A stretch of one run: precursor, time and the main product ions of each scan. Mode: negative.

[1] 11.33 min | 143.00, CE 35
strong (>30%): 74.90
medium (5-30%): 96.82 98.87

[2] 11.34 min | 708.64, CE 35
strong (>30%): 662.73
medium (5-30%): 689.59
weak (<5%): 267.32 403.29 404.53 469.56 571.79 639.82 661.39

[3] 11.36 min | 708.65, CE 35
strong (>30%): 662.90
medium (5-30%): 403.32 571.18
weak (<5%): 265.57 423.64 631.71

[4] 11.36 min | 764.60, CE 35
strong (>30%): 488.49 490.48 491.87 697.39 711.71 716.95 717.98 719.06 744.82
medium (5-30%): 275.29 405.77 435.47 459.62 477.62 489.69 573.72 611.41 623.79 627.39 631.70 636.40 660.09 704.33 719.88 722.18 731.68 732.64 743.78

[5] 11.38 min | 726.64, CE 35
strong (>30%): 679.79 680.88 711.75
medium (5-30%): 589.76 659.78 706.57 712.76
weak (<5%): 279.20 397.33 455.20 522.22 590.93 637.41 655.81 657.65 658.70 707.64 709.28

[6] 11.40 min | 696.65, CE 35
strong (>30%): 650.84
medium (5-30%): 650.16
weak (<5%): 560.87

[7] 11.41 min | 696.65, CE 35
strong (>30%): 650.75

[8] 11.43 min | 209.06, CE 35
strong (>30%): 140.94 194.02
medium (5-30%): 107.97 111.21 124.60 162.84 164.55 165.20 166.11 167.15 179.12 182.01 183.09 191.30

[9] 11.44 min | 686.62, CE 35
strong (>30%): 617.78 618.77 619.93 639.68 640.86 641.91 643.91
medium (5-30%): 347.11 383.42 502.96 548.80 550.51 569.22 616.69 623.97 629.88
weak (<5%): 223.17 261.87 296.54 405.41 418.50 423.59 447.39 551.18 625.88 649.45 668.03 668.74

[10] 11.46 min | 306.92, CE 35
strong (>30%): 238.99
medium (5-30%): 102.79 170.97 261.13 263.18
weak (<5%): 180.80 190.99 195.01 246.15 277.83 279.42 288.92

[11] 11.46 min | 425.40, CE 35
strong (>30%): 353.58 356.51 364.52 366.16 379.50 381.00 381.71 382.70 407.55
medium (5-30%): 152.94 167.13 171.30 212.35 238.33 309.21 311.32 324.44 339.05 340.98 347.30 350.34 351.19 357.33 363.70 383.57 405.71 406.59 408.83

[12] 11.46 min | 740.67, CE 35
strong (>30%): 694.78
medium (5-30%): 695.91
weak (<5%): 604.94 674.01

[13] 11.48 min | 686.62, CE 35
strong (>30%): 529.44 617.64 620.03 639.78 640.81
medium (5-30%): 255.50 267.94 403.47 405.32 406.38 423.47 429.20 481.76 494.01 525.86 537.88 548.67 550.67 557.77 611.17 612.14 615.80 619.37 641.87 643.82 649.27 654.29 667.66

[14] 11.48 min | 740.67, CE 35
strong (>30%): 694.81
medium (5-30%): 695.76
weak (<5%): 604.85

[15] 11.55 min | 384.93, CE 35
strong (>30%): 249.05 317.02
medium (5-30%): 316.36 339.05 340.57
weak (<5%): 112.92 291.03 308.49 312.27 335.68 355.32 366.50

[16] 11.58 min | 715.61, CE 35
strong (>30%): 578.84 646.50 647.65 694.87
medium (5-30%): 335.16 374.98 442.51 443.14 453.41 510.97 524.51 580.21 588.79 648.90 669.74 671.81 673.03 695.71 697.02
weak (<5%): 255.33 316.93 501.61 571.58 575.97 642.36 657.78 681.94 697.98

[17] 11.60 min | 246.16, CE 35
strong (>30%): 178.11 178.92 200.89 203.15 212.04 218.86 231.15
medium (5-30%): 116.88 154.72 163.19 211.07 215.18 217.14 246.35

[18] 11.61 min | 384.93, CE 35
strong (>30%): 249.04 316.91
medium (5-30%): 181.02 248.41 338.68
weak (<5%): 112.99 253.30 254.47 270.14 280.27 299.03 322.69 327.43 340.66 341.53 343.28 367.70 371.01

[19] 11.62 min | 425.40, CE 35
strong (>30%): 353.66 356.85 363.46 379.61 380.44 381.46 407.40
medium (5-30%): 152.98 264.32 284.54 288.95 291.57 293.38 309.13 325.42 350.14 357.66 367.51 378.27 382.27 389.00 406.43 408.63
weak (<5%): 171.09 255.02 279.45 295.11 358.48

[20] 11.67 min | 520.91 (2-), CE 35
strong (>30%): 384.88 452.78
medium (5-30%): 249.00 316.96 451.60 453.59 474.65 475.60 503.82
weak (<5%): 375.64 407.65 415.51 459.70 473.63 476.66 477.67 501.66

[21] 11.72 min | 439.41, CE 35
strong (>30%): 370.70 393.22 394.50 395.51 421.52
medium (5-30%): 185.03 261.14 282.00 285.32 353.64 367.58 368.60 369.44 371.57 375.44 376.58 377.31 378.55 379.54 381.26 396.32 397.36 408.42 412.55 418.33 419.27 420.46 425.22

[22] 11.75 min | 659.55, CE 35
strong (>30%): 524.39 590.61 591.71 615.72
medium (5-30%): 327.19 520.51 522.03 522.81 525.72 531.51 541.03 548.78 561.71 566.62 592.81 613.03 616.64 624.13 631.96
weak (<5%): 319.32 371.95 373.26 386.76 408.95 421.65 532.87 641.51

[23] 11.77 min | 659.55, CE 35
strong (>30%): 590.83 591.73 615.79
medium (5-30%): 298.28 343.43 387.30 455.33 520.20 521.64 522.81 523.72 524.58 538.57 585.16 592.64 593.25 601.69 612.91 613.61 614.67 616.69 623.81 630.81 642.98
weak (<5%): 249.10 318.44 399.44 495.87

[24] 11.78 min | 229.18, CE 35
strong (>30%): 183.20 185.13 211.18
medium (5-30%): 75.00 84.83 92.90 139.98 142.12 157.08 160.11 161.08 167.10 168.14 171.27 184.22 187.19 197.19 198.52 200.16 201.34 210.50 213.78 214.94
weak (<5%): 139.00 181.95

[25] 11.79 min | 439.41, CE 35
strong (>30%): 303.43 367.40 368.56 370.50 371.35 372.20 377.54 393.69 394.47 395.64 421.37
medium (5-30%): 221.24 227.46 236.06 237.18 251.13 284.36 292.12 295.37 310.92 379.50 381.40 396.47 397.55 409.68 411.27 420.53 423.40

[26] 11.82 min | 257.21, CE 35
strong (>30%): 185.33 189.06 195.11 197.13 211.24 213.29
medium (5-30%): 99.09 108.90 124.05 127.08 152.83 188.19 192.54 212.26 214.23 215.16 222.27 225.00 228.02 239.10 240.16
weak (<5%): 85.01 154.89 171.11 193.20 199.15

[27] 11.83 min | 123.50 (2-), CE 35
strong (>30%): 107.69

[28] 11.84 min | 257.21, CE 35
strong (>30%): 188.24 195.22 211.23 228.29
medium (5-30%): 114.91 128.69 140.98 178.95 185.14 189.03 197.13 198.12 199.15 213.12 214.16 225.18 227.00 229.14 238.00 239.15 240.52 242.40
weak (<5%): 171.02 183.33 196.25

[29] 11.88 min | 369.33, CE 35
strong (>30%): 173.13 300.30 323.20 325.26 351.48
medium (5-30%): 152.92 166.02 169.30 195.51 217.13 233.13 241.46 267.50 268.32 277.29 283.32 292.29 297.25 301.34 302.35 307.36 309.22 312.18 313.20 326.46 349.21 350.47 352.73

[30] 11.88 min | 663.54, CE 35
strong (>30%): 627.80
weak (<5%): 406.66 526.65 594.72 618.17 619.14 619.87

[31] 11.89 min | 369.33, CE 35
strong (>30%): 300.23 301.27 309.07 323.58 324.63 325.52 326.35 351.49
medium (5-30%): 128.92 143.11 199.24 227.17 231.19 256.16 257.33 259.20 265.17 271.40 281.28 292.42 297.37 302.39 307.40 311.78 327.81 331.24 336.38 339.22

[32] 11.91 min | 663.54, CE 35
strong (>30%): 627.85
weak (<5%): 406.33 527.09 594.71 619.05 645.10

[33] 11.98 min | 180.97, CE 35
strong (>30%): 112.82
medium (5-30%): 136.97

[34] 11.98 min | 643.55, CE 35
strong (>30%): 575.69 599.79
medium (5-30%): 333.22 360.65 391.63 433.45 502.67 506.58 507.65 508.71 533.88 548.96 550.53 552.71 574.60 576.72 579.79 583.46 596.89 597.63 598.67 611.99 612.80 625.64
weak (<5%): 277.37 288.94 345.41 482.28

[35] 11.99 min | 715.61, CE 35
strong (>30%): 443.07 510.84 578.85 646.84 647.73
medium (5-30%): 306.91 346.37 356.52 402.21 403.37 426.63 440.18 453.30 465.13 512.07 520.72 525.30 579.67 603.78 631.92 643.00 649.09 668.91 670.23 671.83 695.71
weak (<5%): 640.96 696.59

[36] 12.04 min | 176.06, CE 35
strong (>30%): 133.22 146.86
medium (5-30%): 85.93 95.89 116.90 131.06 148.20 158.26 160.93
weak (<5%): 114.75 135.24

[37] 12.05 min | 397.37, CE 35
strong (>30%): 308.99 328.61 351.30 352.19 353.30 354.56 379.52
medium (5-30%): 186.82 207.02 269.15 294.38 297.56 306.08 321.47 325.24 329.45 335.10 366.57 367.60
weak (<5%): 224.08 330.55 339.26

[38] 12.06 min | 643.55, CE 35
strong (>30%): 575.62 611.94
medium (5-30%): 209.35 363.12 371.93 377.23 407.45 421.38 439.16 440.06 507.35 508.60 517.60 530.71 531.74 576.72 598.60 599.66 608.21 610.69 612.66 625.80
weak (<5%): 263.17 489.06 573.82 597.34 600.81

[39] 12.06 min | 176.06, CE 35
strong (>30%): 70.79 130.97 133.06 146.88 148.80 157.99
medium (5-30%): 74.96 89.12

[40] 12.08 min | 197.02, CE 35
strong (>30%): 128.88 153.21
medium (5-30%): 70.63 96.87 113.95 124.99 138.10 138.91 139.99 151.69 155.13 167.02 169.04 179.34

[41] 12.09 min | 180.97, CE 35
strong (>30%): 112.88
weak (<5%): 136.91

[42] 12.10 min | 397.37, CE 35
strong (>30%): 325.52 328.39 329.23 351.42 353.53 379.40
medium (5-30%): 255.21 269.22 281.37 283.24 297.23 313.35 322.24 326.47 327.21 333.29 335.48 338.43 339.13 350.09 352.32 354.45 369.47 378.64
weak (<5%): 247.34 267.53 309.35 366.49

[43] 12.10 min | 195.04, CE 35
strong (>30%): 126.89 149.87 151.03 152.87 163.05 164.09
medium (5-30%): 94.96 97.08 110.92 127.93 138.00 152.17 166.96 177.12 178.96 195.38

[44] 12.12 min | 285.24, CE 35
strong (>30%): 213.15 216.55 217.32 223.28 225.13 228.31 239.19 240.19 241.34
medium (5-30%): 144.91 155.27 159.00 173.26 181.10 196.24 198.01 214.43 218.08 224.13 226.38 242.49 243.22 252.38 253.48 255.33 264.35 267.42 268.27

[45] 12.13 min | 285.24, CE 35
strong (>30%): 217.00 239.27 240.26 241.42 267.37
medium (5-30%): 157.11 162.91 168.87 173.33 181.16 185.09 198.36 200.32 205.44 212.28 213.32 216.03 222.25 226.08 235.42 242.25 243.37 248.86 256.31 257.09
weak (<5%): 149.01 225.00 254.23

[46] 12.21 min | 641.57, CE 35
strong (>30%): 504.98 572.06 573.61 597.74
medium (5-30%): 215.02 277.57 353.53 368.89 418.80 421.75 435.46 506.62 508.88 533.67 551.84 559.63 574.62 594.38 595.04 595.77 603.32
weak (<5%): 253.40 328.61 437.43 505.68 556.94 591.56

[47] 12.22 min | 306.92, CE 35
strong (>30%): 239.00
medium (5-30%): 102.90 171.08
weak (<5%): 170.38 205.29 245.48 248.23 259.29 261.31 262.40 263.29 278.52 279.14 288.12 289.31

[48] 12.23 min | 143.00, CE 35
strong (>30%): 75.00
medium (5-30%): 99.15

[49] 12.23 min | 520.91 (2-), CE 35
strong (>30%): 385.05 452.87
medium (5-30%): 249.05 316.48 317.21 384.41 451.51 453.73 475.66 476.68 477.62
weak (<5%): 239.25 277.46 307.26 338.21 353.20 419.68 424.67 447.32 473.22 474.43 503.69

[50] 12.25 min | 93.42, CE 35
strong (>30%): 93.13

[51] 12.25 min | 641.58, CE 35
strong (>30%): 505.54 529.75 556.99 573.23
medium (5-30%): 279.50 310.57 357.61 393.60 400.30 418.88 451.22 487.01 491.75 502.62 504.13 510.73 515.49 519.73 523.75 534.78 567.69 568.41 596.69 597.79 598.70 609.66
weak (<5%): 514.87

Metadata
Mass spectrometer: Thermo LTQ XL
Run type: pooled QC
Sample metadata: material: Blood (plasma); chromatography: Reversed phase; Agilent Pursuit 5 C18 (150 x 2.1mm, 5um)
Dataset: Development of Novel Pancreatic Cancer Diagnostic Biomarkers via Lipidomic Profiling - Untargeted metabolomics in mice plasma
Accession: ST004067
